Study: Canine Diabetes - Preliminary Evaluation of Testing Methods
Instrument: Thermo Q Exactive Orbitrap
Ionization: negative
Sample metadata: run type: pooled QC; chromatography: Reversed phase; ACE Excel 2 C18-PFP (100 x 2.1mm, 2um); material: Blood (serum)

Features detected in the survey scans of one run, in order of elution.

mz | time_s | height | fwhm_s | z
89.0769 | 13 | 4.4e4 | 2 | -
257.8191 | 15 | 7.3e4 | 18 | -
88.8995 | 16 | 5.3e4 | 1 | -
92.0250 | 16 | 2.4e5 | 1 | -
88.9654 | 16 | 1.6e5 | 11 | -
89.0751 | 16 | 6.1e4 | 3 | -
92.9743 | 16 | 5.7e4 | 31 | -
89.0766 | 16 | 4.8e4 | 2 | -
100.9879 | 17 | 8.0e4 | 1 | -
112.9990 | 17 | 2.4e5 | 39 | -
92.0250 | 17 | 2.0e5 | 3 | -
92.0066 | 18 | 1.2e5 | 6 | -
100.9879 | 18 | 8.2e4 | 1 | -
88.9669 | 19 | 9.7e4 | 1 | -
92.0250 | 21 | 1.3e5 | 10 | -
84.9903 | 22 | 1.7e5 | 34 | -
330.9232 | 22 | 3.7e4 | 20 | -
88.8991 | 22 | 6.9e4 | 2 | -
89.0752 | 22 | 6.2e4 | 2 | -
117.9863 | 23 | 1.4e5 | 31 | -
128.9805 | 23 | 7.8e4 | 30 | -
221.9407 | 23 | 8.1e4 | 29 | -
424.9200 | 23 | 5.0e4 | 28 | -
196.9205 | 24 | 8.4e4 | 30 | -
100.9879 | 24 | 9.7e4 | 7 | -
88.9652 | 24 | 1.6e5 | 4 | -
88.8999 | 24 | 4.9e4 | 1 | -
178.9577 | 25 | 7.8e4 | 26 | -
198.9362 | 25 | 1.7e5 | 33 | -
138.9649 | 25 | 4.2e4 | 28 | -
263.9390 | 25 | 3.6e4 | 10 | -
148.9546 | 25 | 9.5e4 | 30 | -
201.9686 | 25 | 1.3e5 | 29 | -
176.9360 | 27 | 7.4e4 | 30 | -
208.9467 | 27 | 4.2e4 | 28 | -
111.9734 | 28 | 3.6e4 | 28 | -
312.9425 | 28 | 2.5e5 | 28 | 1
202.9693 | 29 | 4.9e4 | 28 | -
186.9648 | 29 | 1.4e5 | 29 | -
178.9834 | 29 | 2.0e5 | 25 | -
134.9938 | 29 | 1.7e5 | 31 | -
268.9526 | 30 | 5.4e4 | 30 | -
246.9704 | 30 | 3.7e4 | 26 | -
88.8992 | 31 | 1.2e5 | 2 | -
133.0143 | 32 | 1.2e5 | 27 | -
89.0769 | 32 | 8.2e4 | 2 | -
222.9356 | 32 | 1.1e5 | 32 | -
118.9873 | 32 | 5.2e4 | 32 | -
204.9795 | 32 | 1.1e5 | 24 | -
266.9451 | 32 | 4.4e4 | 1 | -
100.9879 | 32 | 9.8e4 | 4 | -
278.9799 | 32 | 5.2e4 | 3 | -
231.9780 | 32 | 3.8e4 | 9 | -
426.8960 | 33 | 6.5e4 | 2 | -
203.9830 | 33 | 3.8e4 | 8 | -
342.9135 | 33 | 3.4e4 | 2 | -
89.0098 | 33 | 1.7e5 | 24 | -
89.0753 | 33 | 1.4e5 | 1 | -
201.8020 | 33 | 1.2e5 | 2 | -
125.8732 | 33 | 1.2e5 | 2 | -
193.8156 | 33 | 5.5e4 | 2 | -
210.9230 | 33 | 5.0e4 | 2 | -
158.8467 | 33 | 4.9e4 | 3 | -
164.8360 | 33 | 2.4e5 | 3 | -
270.9287 | 33 | 2.1e5 | 2 | 1
196.9439 | 33 | 1.8e5 | 2 | -
190.9413 | 33 | 1.3e5 | 2 | -
100.9879 | 33 | 1.1e5 | 2 | -
252.9965 | 33 | 9.9e4 | 2 | -
170.9464 | 33 | 9.8e4 | 2 | -
236.9415 | 33 | 8.5e4 | 2 | -
130.9558 | 33 | 7.4e4 | 2 | -
194.9283 | 33 | 6.9e4 | 2 | -
246.9651 | 33 | 6.9e4 | 2 | -
334.9397 | 33 | 6.0e4 | 2 | -
122.9881 | 33 | 5.8e4 | 2 | -
290.9157 | 33 | 5.5e4 | 2 | -
292.9314 | 33 | 5.4e4 | 2 | -
106.9928 | 33 | 5.4e4 | 2 | -
161.8499 | 33 | 5.0e4 | 2 | -
248.9467 | 33 | 4.9e4 | 2 | -
210.9497 | 33 | 4.7e4 | 4 | -
212.9385 | 33 | 4.4e4 | 2 | -
196.9855 | 33 | 4.4e4 | 2 | -
168.9306 | 33 | 4.0e4 | 3 | -
518.8675 | 33 | 3.9e4 | 2 | -
362.9343 | 33 | 3.4e4 | 2 | -
266.9527 | 33 | 1.9e5 | 2 | -
254.9398 | 33 | 1.6e5 | 4 | -
232.9744 | 33 | 1.5e5 | 23 | -
210.9619 | 33 | 1.5e5 | 2 | -
308.9251 | 33 | 1.4e5 | 2 | -
166.9332 | 33 | 1.4e5 | 2 | -
264.9361 | 33 | 1.3e5 | 2 | -
134.9880 | 33 | 1.2e5 | 2 | -
226.9445 | 33 | 1.1e5 | 2 | -
218.9697 | 33 | 1.1e5 | 2 | -
222.9846 | 33 | 1.1e5 | 2 | -
294.9467 | 33 | 1.0e5 | 2 | -
496.8854 | 33 | 9.7e4 | 2 | -
88.9013 | 33 | 9.3e4 | 2 | -
225.0015 | 33 | 7.2e4 | 3 | -
216.9545 | 33 | 5.2e4 | 2 | -
338.9164 | 33 | 5.2e4 | 2 | -
272.9448 | 33 | 4.8e4 | 2 | -
182.9545 | 33 | 3.9e4 | 2 | -
406.8889 | 33 | 3.6e4 | 1 | -
312.8952 | 33 | 3.5e4 | 6 | -
164.9625 | 34 | 1.6e5 | 2 | -
209.8337 | 34 | 1.0e5 | 3 | -
194.9896 | 34 | 9.9e4 | 2 | -
140.9542 | 34 | 9.0e4 | 2 | -
127.8702 | 34 | 7.7e4 | 2 | -
213.9572 | 34 | 6.2e4 | 3 | -
163.8470 | 34 | 5.4e4 | 2 | -
177.8449 | 34 | 4.3e4 | 2 | -
184.9436 | 34 | 4.2e4 | 3 | -
179.8418 | 34 | 3.6e4 | 3 | -
192.9569 | 34 | 6.8e4 | 3 | -
215.8683 | 34 | 5.6e4 | 4 | -
376.8886 | 34 | 1.3e5 | 3 | -
332.8998 | 34 | 1.1e5 | 3 | -
252.9459 | 34 | 9.1e4 | 3 | -
420.8785 | 34 | 9.0e4 | 3 | -
278.9247 | 34 | 3.4e4 | 3 | -
278.9017 | 34 | 5.0e4 | 2 | -
280.9408 | 35 | 2.1e5 | 4 | -
378.8840 | 35 | 4.8e4 | 3 | -
217.8656 | 35 | 4.2e4 | 3 | -
474.8325 | 35 | 3.4e4 | 2 | -
178.8651 | 35 | 1.2e5 | 3 | -
308.9326 | 35 | 6.0e4 | 3 | -
516.8457 | 35 | 5.7e4 | 3 | -
243.9048 | 35 | 4.2e4 | 3 | -
110.9429 | 35 | 3.5e4 | 2 | -
200.9346 | 35 | 3.5e4 | 4 | -
264.9630 | 35 | 3.4e4 | 2 | -
166.9244 | 35 | 1.5e5 | 3 | -
180.8621 | 35 | 1.5e5 | 2 | -
154.9743 | 35 | 1.1e5 | 4 | -
524.8631 | 35 | 9.3e4 | 2 | -
182.8595 | 35 | 8.4e4 | 2 | -
532.8127 | 35 | 7.2e4 | 2 | -
432.8595 | 35 | 6.7e4 | 3 | -
622.8067 | 35 | 5.6e4 | 2 | -
330.9250 | 35 | 4.9e4 | 4 | -
338.8701 | 35 | 4.0e4 | 3 | -
320.8861 | 35 | 2.2e5 | 3 | -
269.8989 | 35 | 2.0e5 | 3 | -
334.9200 | 35 | 1.7e5 | 3 | -
262.8698 | 35 | 1.6e5 | 3 | -
136.8717 | 35 | 1.4e5 | 3 | -
340.8859 | 35 | 1.4e5 | 3 | -
178.9491 | 35 | 1.3e5 | 3 | -
240.8968 | 35 | 1.2e5 | 3 | -
346.8882 | 35 | 1.2e5 | 3 | -
318.8708 | 35 | 1.2e5 | 3 | -
160.9178 | 35 | 9.8e4 | 4 | -
154.9330 | 35 | 9.7e4 | 3 | -
286.9206 | 35 | 8.6e4 | 2 | -
400.8381 | 35 | 7.8e4 | 2 | -
148.9495 | 35 | 7.8e4 | 3 | -
89.0750 | 35 | 7.3e4 | 2 | -
315.8894 | 35 | 7.1e4 | 3 | -
386.8793 | 35 | 6.2e4 | 2 | -
138.8699 | 35 | 6.0e4 | 3 | -
470.8446 | 35 | 5.4e4 | 2 | -
226.9274 | 35 | 5.3e4 | 3 | -
207.9312 | 35 | 4.7e4 | 3 | -
264.8667 | 35 | 4.7e4 | 3 | -
370.8858 | 35 | 4.5e4 | 3 | -
278.9057 | 35 | 4.4e4 | 2 | -
313.8892 | 35 | 4.4e4 | 3 | -
310.9172 | 35 | 4.2e4 | 3 | -
392.8282 | 35 | 4.2e4 | 3 | -
128.9679 | 35 | 3.7e4 | 3 | -
399.8584 | 35 | 3.6e4 | 2 | -
200.9027 | 35 | 3.4e4 | 3 | -
240.9277 | 36 | 2.2e5 | 4 | -
288.9364 | 36 | 2.2e5 | 2 | 1
270.8982 | 36 | 2.0e5 | 3 | -
244.9036 | 36 | 1.8e5 | 3 | -
200.9531 | 36 | 1.7e5 | 3 | 1
230.9555 | 36 | 1.2e5 | 4 | -
130.9837 | 36 | 1.2e5 | 3 | -
208.9170 | 36 | 1.1e5 | 3 | -
450.8423 | 36 | 9.4e4 | 2 | -
284.9176 | 36 | 9.2e4 | 4 | -
403.8686 | 36 | 9.1e4 | 3 | -
372.9012 | 36 | 8.4e4 | 3 | -
390.8783 | 36 | 7.8e4 | 2 | -
198.9228 | 36 | 7.0e4 | 3 | -
350.8905 | 36 | 6.5e4 | 3 | -
418.8294 | 36 | 6.0e4 | 2 | -
294.8849 | 36 | 5.7e4 | 3 | -
198.9040 | 36 | 5.5e4 | 3 | -
282.9363 | 36 | 5.4e4 | 3 | -
231.8947 | 36 | 5.2e4 | 3 | -
500.8004 | 36 | 4.1e4 | 2 | -
118.9658 | 36 | 4.0e4 | 5 | -
